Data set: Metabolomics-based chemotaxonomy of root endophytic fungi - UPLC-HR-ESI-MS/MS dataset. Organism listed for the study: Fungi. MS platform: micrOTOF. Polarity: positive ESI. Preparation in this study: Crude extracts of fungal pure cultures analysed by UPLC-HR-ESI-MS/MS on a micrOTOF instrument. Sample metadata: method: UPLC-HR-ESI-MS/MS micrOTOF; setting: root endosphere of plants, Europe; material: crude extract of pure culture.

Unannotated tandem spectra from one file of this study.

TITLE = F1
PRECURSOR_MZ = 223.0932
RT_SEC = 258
m/z;I
95.050;12
97.067;13
97.073;11
105.046;21
107.054;12
114.085;100
114.118;20
114.968;11
115.985;13
118.945;24
121.066;11
130.967;14
130.996;12
135.009;17
156.065;12
161.103;19
184.058;53
212.051;22

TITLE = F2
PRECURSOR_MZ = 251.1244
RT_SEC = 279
m/z;I
97.005;64
97.011;80
97.017;46
97.061;41
105.072;86
107.086;60
109.060;51
115.958;72
122.068;42
123.059;70
131.090;41
132.045;79
147.090;41
151.114;39
159.094;44
161.063;100
161.103;50
169.083;70

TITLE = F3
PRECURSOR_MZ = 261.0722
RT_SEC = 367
m/z;I
95.081;53
97.964;80
97.970;61
100.068;66
100.075;92
100.081;69
101.970;55
113.962;58
114.968;60
114.975;74
117.935;100
117.942;92
132.052;51
132.059;52
151.106;57
175.073;53
175.081;52
177.053;56
